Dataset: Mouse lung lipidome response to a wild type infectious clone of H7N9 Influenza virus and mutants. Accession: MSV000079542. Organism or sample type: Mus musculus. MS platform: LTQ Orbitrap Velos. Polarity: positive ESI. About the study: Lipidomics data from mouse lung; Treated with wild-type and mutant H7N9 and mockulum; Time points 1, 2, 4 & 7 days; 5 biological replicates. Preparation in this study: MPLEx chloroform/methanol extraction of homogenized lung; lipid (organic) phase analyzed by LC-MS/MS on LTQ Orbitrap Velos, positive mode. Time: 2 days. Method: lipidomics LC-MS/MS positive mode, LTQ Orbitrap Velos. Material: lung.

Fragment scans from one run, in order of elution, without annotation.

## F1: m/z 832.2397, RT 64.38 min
149.0449 : 34; 221.0844 : 42; 225.0430 : 19; 239.0949 : 20; 281.0514 : 34; 285.0098 : 26; 299.0620 : 43; 355.0701 : 100; 359.0288 : 26; 415.0370 : 22

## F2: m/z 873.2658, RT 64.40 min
184.0459 : 12; 597.6388 : 9; 599.6018 : 55; 713.7740 : 9; 731.6667 : 13; 813.6177 : 100; 814.6844 : 37; 830.8538 : 12; 854.7485 : 38; 855.7388 : 11

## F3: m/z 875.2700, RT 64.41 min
183.9969 : 8; 601.6393 : 11; 733.6196 : 100; 734.7280 : 67; 751.7543 : 10; 752.7375 : 6; 830.0023 : 7; 831.7007 : 99; 832.7009 : 48; 857.8024 : 11

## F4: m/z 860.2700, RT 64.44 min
589.6521 : 30; 603.5979 : 32; 674.6372 : 79; 675.7244 : 72; 773.7394 : 70; 800.7416 : 38; 801.7676 : 100; 841.8483 : 49; 842.8281 : 74; 843.7568 : 36

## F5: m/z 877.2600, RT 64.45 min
184.1615 : 8; 575.5985 : 9; 595.5782 : 9; 603.4942 : 9; 735.6874 : 84; 736.7278 : 100; 818.7245 : 7; 833.6094 : 35; 834.7665 : 10; 859.8644 : 13

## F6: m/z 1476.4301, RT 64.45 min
600.6232 : 39; 601.5092 : 27; 602.4830 : 30; 603.6753 : 26; 873.5436 : 85; 874.6053 : 76; 875.6050 : 100; 876.7002 : 72; 877.6831 : 38; 1458.0084 : 16

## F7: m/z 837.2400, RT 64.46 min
283.0226 : 10; 355.0803 : 15; 356.0947 : 23; 357.0815 : 37; 358.0723 : 30; 359.0639 : 15; 651.5683 : 13; 652.6068 : 14; 777.6731 : 100; 778.6683 : 68

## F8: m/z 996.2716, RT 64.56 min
237.0181 : 100; 281.0017 : 5; 311.0648 : 16; 341.1157 : 5; 355.0562 : 12; 371.0782 : 11; 429.1277 : 8; 445.1189 : 7; 459.1154 : 8; 607.1806 : 7

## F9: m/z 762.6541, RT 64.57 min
183.9933 : 100; 184.8575 : 4; 577.5653 : 9; 621.6454 : 11; 663.4843 : 14; 717.5538 : 2; 744.6848 : 2

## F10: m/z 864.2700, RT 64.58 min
547.6401 : 14; 549.5486 : 16; 564.6118 : 20; 576.5983 : 13; 590.6381 : 13; 681.7373 : 20; 801.8739 : 16; 804.6360 : 24; 805.6589 : 100; 846.8075 : 14

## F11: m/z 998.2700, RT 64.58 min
163.0602 : 2; 223.0620 : 5; 237.0795 : 100; 238.0800 : 22; 239.0761 : 20; 311.0998 : 5; 655.2447 : 2; 661.9730 : 2; 910.5641 : 2; 956.9076 : 2

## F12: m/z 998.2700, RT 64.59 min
237.0592 : 100; 238.0325 : 27; 239.0115 : 35; 281.0436 : 10; 311.1572 : 13; 357.1974 : 8; 371.0156 : 13; 835.6780 : 9; 836.7098 : 8; 980.0757 : 13

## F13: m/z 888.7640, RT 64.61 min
100.1122 : 15; 146.9819 : 55; 184.0733 : 71; 311.2204 : 17; 575.5017 : 11; 631.4952 : 14; 632.4926 : 14; 683.5917 : 12; 705.5780 : 100; 829.5663 : 17

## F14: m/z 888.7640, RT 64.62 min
573.6042 : 29; 575.5238 : 38; 587.5697 : 50; 589.5103 : 70; 591.5831 : 36; 615.5377 : 32; 617.6217 : 34; 829.5437 : 100; 843.7314 : 79; 871.7474 : 53

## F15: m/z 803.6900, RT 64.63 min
184.0224 : 100; 185.0074 : 23; 185.9666 : 8; 547.5095 : 8; 662.6735 : 31; 747.2704 : 5; 759.6125 : 6; 760.5822 : 12; 784.7147 : 9; 785.7605 : 27

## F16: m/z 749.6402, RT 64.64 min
125.0000 : 5; 146.9819 : 9; 184.0733 : 100; 185.0770 : 23; 186.0776 : 10; 327.0786 : 9; 453.2189 : 12; 579.3604 : 16; 626.5845 : 8; 705.5012 : 9

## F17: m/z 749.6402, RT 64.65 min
184.0475 : 14; 364.2823 : 19; 387.2990 : 7; 390.2864 : 18; 607.6283 : 9; 609.7010 : 5; 626.6609 : 65; 705.5575 : 100; 707.6082 : 7; 732.6107 : 11

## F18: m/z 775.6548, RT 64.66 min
183.9927 : 100; 184.9645 : 15; 391.2792 : 8; 634.6392 : 70; 651.6117 : 8; 652.7013 : 12; 732.5818 : 19; 757.7195 : 16; 758.4551 : 13; 775.6444 : 37

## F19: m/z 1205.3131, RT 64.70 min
283.0846 : 39; 355.1922 : 31; 357.0563 : 40; 371.1249 : 100; 372.0610 : 60; 429.2167 : 63; 445.2227 : 51; 447.1842 : 48; 1188.1407 : 42; 1188.9987 : 35

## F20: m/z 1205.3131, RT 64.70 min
281.1312 : 35; 340.9554 : 74; 355.1164 : 59; 371.1918 : 100; 429.1270 : 39; 445.1121 : 55; 1029.8074 : 28; 1142.1378 : 39; 1145.9908 : 41; 1187.8441 : 50

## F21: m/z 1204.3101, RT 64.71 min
266.9691 : 45; 281.0537 : 32; 325.0661 : 22; 341.1172 : 31; 355.1176 : 58; 371.1092 : 100; 429.0930 : 43; 445.2025 : 74; 959.8497 : 32; 1186.6482 : 51

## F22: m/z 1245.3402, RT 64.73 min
576.3298 : 50; 890.8020 : 62; 897.9523 : 54; 969.5004 : 100; 1073.6836 : 56; 1114.9874 : 93; 1158.1173 : 53; 1165.5776 : 67; 1227.5919 : 71; 1229.2223 : 70

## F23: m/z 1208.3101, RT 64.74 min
341.1197 : 100; 342.9849 : 35; 356.1129 : 89; 372.1526 : 35; 429.3849 : 32; 431.0061 : 35; 445.0993 : 37; 836.3159 : 31; 1149.0730 : 36; 1190.0850 : 65

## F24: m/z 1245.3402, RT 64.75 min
825.9812 : 14; 873.8844 : 15; 884.9091 : 8; 896.8197 : 9; 1108.9783 : 8; 1167.2927 : 8; 1182.3121 : 9; 1209.1836 : 15; 1227.3914 : 10; 1245.3481 : 100

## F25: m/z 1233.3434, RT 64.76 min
341.0467 : 100; 372.0783 : 50; 628.6178 : 40; 801.7323 : 40; 926.6840 : 84; 1099.3409 : 46; 1134.8566 : 45; 1176.4357 : 53; 1215.1254 : 91; 1216.1675 : 49

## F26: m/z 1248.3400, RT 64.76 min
447.5302 : 54; 685.6060 : 34; 838.7103 : 46; 941.6747 : 38; 967.0409 : 30; 1173.1545 : 88; 1186.7498 : 43; 1188.7614 : 56; 1202.8301 : 58; 1230.0072 : 100

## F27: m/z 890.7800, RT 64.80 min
100.1123 : 6; 124.9992 : 4; 146.9817 : 15; 184.0733 : 100; 315.1934 : 12; 575.5049 : 8; 609.4502 : 5; 633.4537 : 4; 634.4497 : 4; 707.5912 : 15

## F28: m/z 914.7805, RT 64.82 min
573.5059 : 19; 587.4934 : 41; 589.4636 : 51; 601.5258 : 16; 615.4935 : 53; 855.6199 : 45; 869.7195 : 100; 879.7042 : 20; 896.9044 : 22; 897.7983 : 19

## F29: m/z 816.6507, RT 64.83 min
183.9979 : 100; 184.9659 : 10; 561.4917 : 3; 757.5898 : 2; 758.6090 : 4; 798.7781 : 5; 799.8224 : 4

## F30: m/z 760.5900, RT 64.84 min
183.9993 : 86; 463.3564 : 41; 465.4012 : 8; 489.3954 : 19; 573.5019 : 14; 599.5272 : 36; 619.6339 : 49; 725.6520 : 8; 742.7058 : 8; 743.6626 : 100

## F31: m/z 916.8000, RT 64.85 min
571.5227 : 2; 575.5353 : 4; 597.5254 : 7; 599.6218 : 3; 601.6154 : 2; 853.7854 : 100; 854.4899 : 3; 871.8254 : 3; 898.8022 : 17; 916.8062 : 11

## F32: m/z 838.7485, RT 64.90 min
146.9820 : 53; 184.0734 : 100; 633.5796 : 18; 653.5353 : 4; 654.6142 : 33; 655.5452 : 21; 655.6316 : 31; 773.5413 : 10; 778.6066 : 13; 779.6284 : 14

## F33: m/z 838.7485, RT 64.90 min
551.5734 : 7; 577.5842 : 5; 653.6354 : 43; 655.6278 : 13; 697.7155 : 14; 761.5984 : 5; 778.7244 : 53; 779.6407 : 100; 780.6089 : 10; 791.6367 : 12

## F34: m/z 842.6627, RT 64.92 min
184.0036 : 100; 585.4945 : 9; 586.4899 : 9; 587.4451 : 4; 600.6826 : 3; 657.6313 : 18; 701.6648 : 5; 757.5038 : 4; 783.6769 : 5; 824.8578 : 10

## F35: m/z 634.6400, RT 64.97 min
264.2571 : 58; 265.2385 : 60; 266.2283 : 12; 282.2363 : 8; 283.2410 : 8; 369.3795 : 6; 603.6999 : 15; 604.6933 : 12; 615.7159 : 100; 616.6334 : 83

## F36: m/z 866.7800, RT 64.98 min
183.9780 : 13; 521.4282 : 9; 523.5085 : 13; 547.4709 : 42; 549.4958 : 100; 575.5195 : 12; 577.5778 : 7; 725.6969 : 9; 803.7542 : 29; 807.6449 : 6

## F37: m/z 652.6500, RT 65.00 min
297.2284 : 2; 311.2653 : 3; 589.6029 : 5; 607.5865 : 7; 616.6608 : 3; 634.6483 : 100; 635.5007 : 8

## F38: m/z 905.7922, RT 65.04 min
606.5476 : 24; 623.5686 : 28; 625.6001 : 21; 632.5892 : 29; 823.7627 : 74; 842.8632 : 100; 860.7775 : 25; 870.8202 : 82; 887.8192 : 60; 888.7798 : 82

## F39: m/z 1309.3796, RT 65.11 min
280.9925 : 9; 342.0735 : 9; 369.0724 : 5; 576.6898 : 14; 577.5151 : 8; 594.2051 : 18; 743.3656 : 10; 1260.1566 : 44; 1261.4760 : 100; 1275.6625 : 11

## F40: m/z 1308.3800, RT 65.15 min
281.1250 : 13; 355.1687 : 18; 429.1334 : 34; 503.1799 : 13; 1243.2937 : 15; 1246.4637 : 15; 1258.4692 : 41; 1259.4404 : 100; 1273.3311 : 44; 1290.3286 : 24

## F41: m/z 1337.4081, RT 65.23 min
281.0870 : 61; 327.1403 : 71; 355.0979 : 83; 357.2549 : 50; 429.0495 : 100; 430.1553 : 64; 503.3041 : 90; 505.1046 : 55; 1261.2368 : 76; 1275.3932 : 85

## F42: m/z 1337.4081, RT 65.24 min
280.9728 : 50; 341.1725 : 33; 355.1357 : 86; 356.0619 : 100; 429.1306 : 63; 446.1765 : 28; 504.7021 : 30; 1260.5405 : 27; 1274.0774 : 32; 1319.5486 : 33

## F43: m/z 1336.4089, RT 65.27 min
281.0872 : 27; 340.9675 : 27; 355.1405 : 58; 429.1570 : 100; 445.1260 : 20; 503.1336 : 68; 1258.8076 : 35; 1259.5254 : 45; 1273.4994 : 49; 1318.0275 : 28

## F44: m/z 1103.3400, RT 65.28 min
149.0461 : 3; 163.0601 : 5; 223.0643 : 7; 225.0437 : 4; 237.0793 : 100; 238.0799 : 32; 239.0757 : 23; 311.0985 : 7; 836.8684 : 3; 1040.5670 : 2

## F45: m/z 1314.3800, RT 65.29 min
1265.3971 : 100

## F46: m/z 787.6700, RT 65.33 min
184.0492 : 100; 392.2974 : 13; 393.3880 : 10; 395.4639 : 3; 396.3948 : 3; 420.4147 : 3; 599.5598 : 4; 646.8317 : 6; 769.7100 : 27; 770.7550 : 9

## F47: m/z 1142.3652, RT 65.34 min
537.9854 : 36; 735.0925 : 31; 840.8411 : 37; 878.0363 : 30; 941.9685 : 33; 971.9666 : 28; 1027.9688 : 36; 1056.2266 : 27; 1107.4757 : 28; 1125.6086 : 100

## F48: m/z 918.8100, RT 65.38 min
573.5220 : 23; 575.5314 : 24; 599.5721 : 13; 601.5271 : 27; 617.5985 : 3; 837.8380 : 6; 855.7773 : 100; 856.6414 : 3; 873.9064 : 4; 900.8243 : 9

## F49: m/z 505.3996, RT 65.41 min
281.0268 : 60; 282.0107 : 25; 283.0323 : 66; 343.0488 : 12; 415.1078 : 11; 417.1009 : 40; 445.3884 : 16; 460.4521 : 13; 487.4768 : 100; 488.3553 : 23

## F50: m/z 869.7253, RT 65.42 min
125.0000 : 3; 184.0736 : 85; 185.0772 : 9; 293.2096 : 4; 321.2411 : 3; 587.4646 : 6; 597.4851 : 3; 613.4813 : 14; 615.4965 : 6; 869.7218 : 100

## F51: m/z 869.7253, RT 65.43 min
184.0310 : 21; 575.6049 : 22; 585.5521 : 6; 587.5668 : 49; 589.5687 : 24; 597.5846 : 20; 613.5950 : 100; 614.5636 : 8; 615.5638 : 39; 851.8470 : 18

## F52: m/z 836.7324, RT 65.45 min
537.4991 : 11; 549.5367 : 25; 563.4937 : 100; 565.5372 : 33; 591.5488 : 34; 651.5777 : 23; 776.6798 : 50; 777.6581 : 47; 778.6450 : 10; 819.7594 : 23

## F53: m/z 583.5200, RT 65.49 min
197.1856 : 5; 267.1827 : 60; 285.2195 : 100; 327.2319 : 32; 520.6217 : 5; 523.5627 : 36; 525.5012 : 7; 538.5950 : 6; 565.4709 : 24; 566.5905 : 6

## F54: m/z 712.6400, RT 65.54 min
412.3423 : 23; 437.3780 : 24; 438.3965 : 73; 439.3875 : 83; 440.3811 : 31; 441.3918 : 31; 550.5374 : 46; 551.5284 : 100; 579.5653 : 52; 695.6537 : 34

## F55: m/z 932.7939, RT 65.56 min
605.6157 : 44; 615.5792 : 42; 633.6077 : 48; 869.8326 : 81; 872.7034 : 52; 881.9357 : 51; 887.7286 : 100; 897.8396 : 91; 914.8270 : 85; 915.8506 : 45

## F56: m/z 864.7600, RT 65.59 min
549.5620 : 35; 563.5156 : 36; 564.5347 : 28; 565.5154 : 36; 590.5474 : 51; 591.5413 : 100; 592.5670 : 38; 593.5698 : 55; 805.6469 : 89; 847.8683 : 72

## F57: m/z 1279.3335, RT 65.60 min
324.8324 : 65; 341.0962 : 80; 355.1399 : 66; 356.1002 : 61; 357.1573 : 64; 372.1599 : 55; 429.1263 : 100; 445.1314 : 99; 447.1924 : 73; 519.1833 : 79

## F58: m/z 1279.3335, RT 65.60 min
267.1140 : 28; 341.0191 : 69; 342.0616 : 38; 355.0858 : 100; 371.1852 : 72; 372.0182 : 29; 428.9901 : 63; 430.0147 : 35; 445.1182 : 89; 519.1321 : 42

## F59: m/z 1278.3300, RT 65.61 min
281.0450 : 18; 324.9525 : 29; 340.9698 : 44; 355.1062 : 65; 371.1136 : 60; 429.1203 : 61; 445.0665 : 100; 503.1360 : 38; 519.1719 : 28; 1260.5254 : 24

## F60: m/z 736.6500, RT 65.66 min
437.4389 : 56; 439.4601 : 13; 465.4446 : 100; 491.4817 : 14; 493.4962 : 10; 519.5126 : 8; 547.5520 : 42; 575.5817 : 53; 603.6050 : 12; 719.6910 : 28

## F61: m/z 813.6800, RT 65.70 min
183.9689 : 100; 577.5327 : 4; 628.5643 : 14; 753.6173 : 6; 754.5825 : 5; 795.6863 : 25; 796.6765 : 3

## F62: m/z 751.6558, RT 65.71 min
364.2819 : 21; 365.3588 : 15; 552.5615 : 28; 608.5240 : 18; 627.7122 : 100; 628.6627 : 24; 649.6455 : 14; 706.6271 : 37; 733.6921 : 33; 734.7097 : 11

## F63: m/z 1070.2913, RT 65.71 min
163.0602 : 3; 223.0636 : 11; 225.0448 : 2; 237.0793 : 100; 238.0796 : 26; 299.0619 : 2; 311.0990 : 2

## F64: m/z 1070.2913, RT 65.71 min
236.9928 : 100; 238.0476 : 37; 311.1529 : 17; 312.0338 : 11; 355.0357 : 18; 356.1461 : 9; 371.0898 : 11; 429.1492 : 9; 445.1735 : 12; 682.3065 : 9

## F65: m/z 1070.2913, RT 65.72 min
237.0183 : 100; 311.0486 : 18; 341.0486 : 7; 355.1093 : 16; 371.1572 : 11; 385.1479 : 7; 429.1682 : 12; 445.1682 : 9; 459.2137 : 7; 681.1583 : 8

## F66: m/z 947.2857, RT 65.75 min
601.5978 : 21; 619.5583 : 31; 630.7048 : 21; 664.6732 : 15; 785.8114 : 16; 857.5338 : 19; 883.9119 : 100; 910.8766 : 16; 928.9723 : 43; 929.8612 : 30

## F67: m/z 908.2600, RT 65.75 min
149.0450 : 80; 221.0844 : 91; 225.0429 : 62; 281.0515 : 52; 299.0621 : 58; 341.0183 : 62; 355.0701 : 100; 357.0681 : 58; 359.0291 : 86; 361.0268 : 48

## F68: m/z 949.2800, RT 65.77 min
501.3654 : 73; 603.7585 : 74; 692.6146 : 87; 838.7957 : 72; 864.7236 : 92; 889.8853 : 87; 918.1334 : 87; 930.7955 : 100; 931.8098 : 86; 933.0699 : 58

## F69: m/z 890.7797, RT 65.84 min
575.5770 : 41; 577.5605 : 38; 589.5402 : 71; 590.5580 : 26; 591.5430 : 100; 603.5917 : 32; 617.5865 : 58; 619.5973 : 31; 855.8142 : 35; 873.8453 : 58

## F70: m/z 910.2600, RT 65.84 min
149.0450 : 100; 221.0845 : 92; 225.0432 : 56; 299.0622 : 48; 343.0160 : 62; 355.0703 : 77; 356.0705 : 60; 357.0680 : 95; 359.0308 : 59; 361.0268 : 78

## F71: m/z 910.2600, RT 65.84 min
342.9857 : 21; 355.0613 : 36; 356.0706 : 29; 357.0432 : 45; 358.0150 : 19; 429.0723 : 42; 430.1019 : 58; 431.0783 : 100; 432.0857 : 44; 433.0565 : 35

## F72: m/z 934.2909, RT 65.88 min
304.0143 : 54; 579.6622 : 78; 633.4376 : 62; 634.3863 : 47; 652.5814 : 53; 653.5902 : 96; 655.5809 : 100; 846.6567 : 43; 876.5430 : 48; 917.5974 : 66

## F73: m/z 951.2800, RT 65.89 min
416.3422 : 35; 540.7050 : 37; 657.9285 : 35; 667.7220 : 56; 669.7529 : 35; 728.0328 : 29; 892.0146 : 30; 919.9634 : 100; 932.9659 : 66; 933.8943 : 48

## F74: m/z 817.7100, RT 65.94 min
184.0113 : 100; 185.0023 : 20; 186.0078 : 5; 798.7073 : 8; 799.7317 : 18; 817.7137 : 7

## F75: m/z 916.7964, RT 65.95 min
575.5583 : 50; 589.5215 : 72; 591.6364 : 44; 601.6631 : 37; 615.5891 : 100; 617.5806 : 83; 619.6018 : 35; 871.7954 : 71; 881.8564 : 41; 899.8209 : 70

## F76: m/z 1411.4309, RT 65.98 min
371.4536 : 46; 654.6807 : 37; 790.7671 : 17; 981.6027 : 20; 1334.3492 : 7; 1395.9314 : 100

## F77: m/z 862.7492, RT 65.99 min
549.5711 : 8; 563.5201 : 52; 565.5566 : 19; 575.5574 : 59; 577.5931 : 15; 589.5286 : 100; 591.5251 : 57; 617.5521 : 7; 844.7994 : 4; 845.7711 : 48

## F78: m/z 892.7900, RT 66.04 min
95.0856 : 2; 184.0735 : 100; 319.2261 : 4; 575.5068 : 3; 577.5206 : 3; 611.4641 : 3; 613.4797 : 3; 637.4766 : 6

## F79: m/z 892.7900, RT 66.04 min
573.5211 : 62; 575.5953 : 61; 577.5717 : 100; 591.6373 : 47; 593.5402 : 42; 619.5338 : 36; 637.4974 : 25; 829.7793 : 93; 874.7423 : 28; 892.7793 : 48

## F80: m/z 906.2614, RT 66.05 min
149.0452 : 48; 221.0848 : 60; 225.0433 : 41; 281.0517 : 38; 285.0102 : 34; 299.0624 : 45; 341.0186 : 56; 355.0707 : 100; 359.0294 : 84; 429.0899 : 28

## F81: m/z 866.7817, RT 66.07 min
124.9999 : 2; 184.0735 : 100; 274.2170 : 3; 577.5237 : 2; 611.4643 : 3

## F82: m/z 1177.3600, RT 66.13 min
163.0601 : 6; 223.0648 : 6; 224.0667 : 3; 225.0425 : 4; 237.0793 : 100; 238.0798 : 30; 239.0758 : 19; 240.0767 : 2; 311.0982 : 4; 1157.3787 : 3

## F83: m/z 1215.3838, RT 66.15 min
637.5908 : 45; 820.0438 : 47; 837.9432 : 98; 988.2025 : 39; 1118.7194 : 38; 1139.3683 : 35; 1155.9458 : 41; 1185.0980 : 35; 1195.4624 : 75; 1198.0256 : 100

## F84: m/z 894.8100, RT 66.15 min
184.0734 : 100; 293.2094 : 12; 317.2088 : 21; 319.2245 : 33; 575.5038 : 13; 611.4651 : 25; 612.4684 : 14; 613.4805 : 22; 637.4799 : 28; 638.4843 : 23

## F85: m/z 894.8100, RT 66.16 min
549.5403 : 84; 551.5507 : 38; 575.5581 : 100; 577.5921 : 93; 593.5413 : 8; 603.5896 : 6; 613.5408 : 10; 637.5414 : 8; 639.5543 : 7; 831.8052 : 46

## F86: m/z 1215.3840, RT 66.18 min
506.0736 : 25; 563.4307 : 20; 877.4868 : 33; 922.5939 : 34; 1015.1372 : 23; 1083.7242 : 20; 1155.2208 : 26; 1183.2748 : 31; 1197.1501 : 59; 1197.9949 : 100

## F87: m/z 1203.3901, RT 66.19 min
762.7428 : 45; 868.7920 : 40; 919.9891 : 46; 1034.8005 : 46; 1072.0381 : 46; 1088.1979 : 28; 1127.3307 : 46; 1127.9760 : 28; 1168.5441 : 29; 1186.0680 : 100

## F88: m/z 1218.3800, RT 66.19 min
594.3823 : 96; 737.7021 : 76; 784.7014 : 100; 809.8358 : 70; 824.8369 : 95; 1060.1735 : 86; 1139.0361 : 58; 1186.3264 : 63; 1200.0911 : 59; 1201.1610 : 66

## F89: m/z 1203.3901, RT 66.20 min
577.5919 : 13; 682.3849 : 9; 963.9995 : 13; 1040.3667 : 9; 1125.5481 : 9; 1126.3672 : 100; 1150.1096 : 13; 1184.2449 : 9; 1185.1644 : 42; 1186.1014 : 11

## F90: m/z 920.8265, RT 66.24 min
575.5142 : 85; 577.5405 : 47; 601.5233 : 68; 603.5668 : 39; 619.5521 : 7; 638.4508 : 5; 640.5052 : 5; 839.7766 : 8; 857.7739 : 100; 902.8379 : 10

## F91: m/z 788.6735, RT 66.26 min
95.0858 : 5; 109.1014 : 3; 125.0000 : 3; 135.1170 : 3; 184.0734 : 100; 185.0771 : 11; 263.2371 : 3; 491.4097 : 9; 492.4134 : 16; 600.5076 : 6

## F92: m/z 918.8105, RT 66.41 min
575.5955 : 74; 577.5983 : 33; 591.5868 : 81; 601.5735 : 52; 603.5947 : 35; 617.5730 : 100; 618.6112 : 24; 619.5919 : 76; 855.9258 : 35; 873.8035 : 93

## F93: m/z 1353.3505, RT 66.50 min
325.0052 : 34; 341.1806 : 67; 355.1002 : 100; 356.0679 : 55; 371.0327 : 61; 429.0605 : 68; 430.1068 : 44; 445.1167 : 49; 504.1761 : 37; 1353.3667 : 39

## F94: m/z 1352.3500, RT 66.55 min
324.9320 : 20; 341.0426 : 32; 355.0038 : 100; 371.0924 : 60; 415.0966 : 12; 429.1032 : 71; 445.1282 : 58; 503.1498 : 32; 519.1526 : 41; 1334.2393 : 15

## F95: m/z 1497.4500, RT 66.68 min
624.5569 : 24; 797.6665 : 32; 873.5032 : 28; 878.6138 : 44; 880.5569 : 50; 881.5520 : 24; 896.8027 : 46; 897.6876 : 100; 898.4808 : 58; 1365.6411 : 26

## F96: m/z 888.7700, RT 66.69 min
575.5508 : 49; 577.5608 : 17; 589.5132 : 40; 591.5243 : 27; 601.5547 : 9; 615.5326 : 78; 617.5503 : 18; 853.8057 : 59; 870.7740 : 8; 871.7819 : 100

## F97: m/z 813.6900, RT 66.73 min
183.9594 : 100; 184.8058 : 2; 467.3900 : 4; 468.5152 : 6; 628.5496 : 19; 753.5751 : 5; 754.5863 : 4; 795.7266 : 25; 796.7974 : 4

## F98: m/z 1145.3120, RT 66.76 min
163.0616 : 2; 223.0638 : 8; 237.0793 : 100; 238.0800 : 22; 239.0760 : 12; 311.0987 : 5; 355.0714 : 3

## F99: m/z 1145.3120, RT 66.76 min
236.9309 : 100; 238.0324 : 38; 238.9488 : 19; 311.0310 : 39; 311.9992 : 19; 354.9459 : 36; 430.0857 : 23; 460.1463 : 17; 1113.2610 : 18; 1128.1459 : 21

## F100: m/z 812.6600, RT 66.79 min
183.9898 : 17; 207.9492 : 4; 467.4627 : 19; 627.6010 : 100; 671.7551 : 8; 725.6608 : 4; 752.7246 : 9; 753.6405 : 23; 794.7749 : 6; 795.6979 : 15

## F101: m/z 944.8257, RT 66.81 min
601.5605 : 33; 603.5669 : 24; 616.5704 : 7; 617.5408 : 100; 618.5143 : 6; 619.5585 : 36; 881.8927 : 8; 899.7756 : 30; 926.8212 : 7; 944.8209 : 20

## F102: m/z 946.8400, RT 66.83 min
599.6069 : 5; 601.5839 : 51; 603.6166 : 31; 617.5325 : 6; 618.5553 : 10; 619.6451 : 14; 865.9005 : 8; 883.8364 : 100; 901.8704 : 6; 928.9087 : 17

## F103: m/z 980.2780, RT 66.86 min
149.0451 : 93; 221.0844 : 88; 225.0431 : 65; 239.0952 : 39; 281.0515 : 88; 299.0622 : 100; 341.0185 : 63; 355.0703 : 99; 359.0291 : 97; 415.0369 : 44

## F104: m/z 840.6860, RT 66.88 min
197.0636 : 52; 543.5560 : 18; 545.5524 : 27; 599.6013 : 19; 601.5969 : 26; 655.6418 : 33; 780.6982 : 85; 781.6747 : 30; 795.6844 : 56; 823.7844 : 100

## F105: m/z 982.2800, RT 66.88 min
149.0450 : 100; 221.0844 : 60; 225.0430 : 67; 239.0949 : 31; 281.0518 : 60; 285.0098 : 38; 299.0615 : 67; 341.0190 : 36; 359.0293 : 55; 361.0265 : 29

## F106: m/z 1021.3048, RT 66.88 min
617.7594 : 36; 764.4535 : 37; 805.6332 : 31; 838.8669 : 32; 839.7872 : 31; 921.9457 : 37; 944.8389 : 31; 961.8737 : 68; 979.4104 : 68; 1003.3319 : 100

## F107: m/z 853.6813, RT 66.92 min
90.9750 : 6; 120.9654 : 10; 164.0085 : 14; 184.0734 : 100; 185.0777 : 9; 426.4056 : 7; 690.6514 : 12; 704.3329 : 6; 712.6373 : 14; 802.8510 : 6

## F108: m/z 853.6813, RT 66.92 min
184.1296 : 7; 577.6655 : 7; 579.5851 : 5; 597.5676 : 13; 711.9565 : 11; 712.7416 : 100; 794.6464 : 51; 810.6655 : 28; 835.9603 : 11; 836.7596 : 13

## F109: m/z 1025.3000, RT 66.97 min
465.5111 : 52; 631.6564 : 100; 690.5073 : 31; 769.7220 : 38; 825.7474 : 52; 828.2961 : 27; 836.9520 : 25; 962.9446 : 48; 985.4491 : 35; 1007.0337 : 25

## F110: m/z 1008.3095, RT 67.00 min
467.3094 : 45; 603.4556 : 47; 853.8270 : 37; 855.1798 : 78; 948.9932 : 59; 964.2150 : 58; 973.0107 : 38; 991.1268 : 100; 991.9141 : 77; 992.7407 : 65

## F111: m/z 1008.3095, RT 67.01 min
281.1273 : 53; 429.1600 : 100; 503.0980 : 60; 618.7959 : 38; 877.9830 : 31; 936.9540 : 30; 966.0105 : 34; 972.2322 : 48; 989.8501 : 95; 990.8717 : 75

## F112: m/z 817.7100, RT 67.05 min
183.9976 : 100; 184.9457 : 20; 185.9612 : 5; 798.7883 : 11; 799.7448 : 17; 800.6664 : 3

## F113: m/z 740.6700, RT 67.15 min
438.4095 : 56; 439.4188 : 72; 440.4100 : 60; 441.4253 : 57; 466.4486 : 70; 467.4433 : 71; 578.6072 : 45; 579.5686 : 100; 607.6063 : 88; 723.7031 : 41

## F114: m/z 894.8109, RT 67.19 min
95.0859 : 5; 124.9998 : 4; 184.0733 : 100; 293.2101 : 5; 319.2257 : 12; 577.5182 : 9; 599.4949 : 4; 612.5057 : 4; 613.4803 : 11; 639.4976 : 9

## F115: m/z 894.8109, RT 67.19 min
577.5795 : 100; 578.5396 : 17; 579.6284 : 19; 593.5887 : 16; 595.5594 : 18; 613.5242 : 27; 620.6298 : 20; 621.6119 : 40; 639.6298 : 24; 877.8928 : 45

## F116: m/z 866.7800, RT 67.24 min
569.5056 : 18; 571.5298 : 15; 573.5178 : 24; 579.5532 : 8; 592.5522 : 11; 593.5361 : 19; 595.5116 : 19; 599.4959 : 13; 831.7700 : 12; 849.7517 : 100

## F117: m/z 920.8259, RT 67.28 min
575.5152 : 27; 577.5447 : 84; 593.5222 : 49; 603.5342 : 100; 605.5963 : 31; 618.5078 : 22; 619.5531 : 98; 621.6262 : 31; 639.5698 : 22; 857.8501 : 42

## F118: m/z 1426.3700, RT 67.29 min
355.1805 : 45; 577.6433 : 55; 602.8644 : 33; 849.3986 : 55; 851.0889 : 100; 851.7291 : 50; 1186.3818 : 45; 1337.9663 : 44; 1370.2025 : 46; 1394.2698 : 44
